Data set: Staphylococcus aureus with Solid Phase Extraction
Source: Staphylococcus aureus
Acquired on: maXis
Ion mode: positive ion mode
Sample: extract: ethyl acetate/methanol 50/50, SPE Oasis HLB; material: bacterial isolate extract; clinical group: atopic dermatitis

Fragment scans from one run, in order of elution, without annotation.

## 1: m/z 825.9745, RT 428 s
175.9911 : 21
198.9734 : 25
203.1303 : 16
245.8938 : 14
252.9235 : 19
258.9645 : 12
287.1854 : 13
337.9063 : 27
339.8868 : 14
469.9158 : 20
469.9601 : 22
471.9197 : 19
474.9300 : 13
768.4811 : 19
823.0266 : 14
823.4700 : 13
824.2302 : 20
825.9723 : 100

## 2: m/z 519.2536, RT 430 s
113.1380 : 76
251.0601 : 62
253.0491 : 75
307.0982 : 41
326.8892 : 73
351.1735 : 79
363.1687 : 70
363.2731 : 44
364.1715 : 64
386.8543 : 46
401.2755 : 29
475.2910 : 100
476.2914 : 60
512.7838 : 27
513.3703 : 27
517.3352 : 92

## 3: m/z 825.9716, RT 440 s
162.8738 : 10
198.9710 : 17
245.8889 : 12
266.9071 : 13
286.2495 : 14
315.2214 : 12
328.9688 : 12
428.1529 : 11
441.2985 : 10
469.8422 : 11
581.9397 : 16
582.9163 : 12
677.9928 : 11
688.9857 : 11
761.9716 : 10
767.4915 : 18
789.9828 : 16
825.9800 : 100

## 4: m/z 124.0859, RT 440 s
116.9695 : 20
124.0833 : 100

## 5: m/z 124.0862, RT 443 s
116.9688 : 9
124.0864 : 100

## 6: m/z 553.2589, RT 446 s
97.0925 : 18
128.9560 : 18
177.1112 : 21
259.0818 : 5
262.1259 : 12
337.2350 : 11
357.1716 : 15
370.8179 : 14
419.1865 : 14
421.1671 : 13
469.0131 : 12
513.0378 : 14
550.5978 : 8
550.6443 : 11
551.5090 : 37
551.6241 : 11
553.2559 : 100

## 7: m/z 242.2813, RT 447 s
241.1087 : 4
242.2854 : 100

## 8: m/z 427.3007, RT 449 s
137.0550 : 6
266.9662 : 15
282.7946 : 4
368.2492 : 15
411.2692 : 9
427.3000 : 100

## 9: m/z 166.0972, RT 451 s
94.0634 : 15
107.0861 : 11
166.0971 : 100

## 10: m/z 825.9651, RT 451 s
87.0278 : 18
210.9256 : 16
245.8782 : 13
263.8938 : 12
285.2368 : 15
309.1316 : 20
337.9061 : 14
339.9125 : 17
359.9027 : 13
438.2041 : 14
442.1370 : 15
548.1206 : 13
551.2920 : 13
695.9454 : 31
767.4921 : 14
768.4581 : 15
794.4688 : 16
825.9739 : 100

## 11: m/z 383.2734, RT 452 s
158.9753 : 23
169.0735 : 14
179.0985 : 5
215.1608 : 23
381.1883 : 20
383.2699 : 100

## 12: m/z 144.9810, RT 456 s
121.9641 : 100
131.9601 : 5
144.9797 : 74
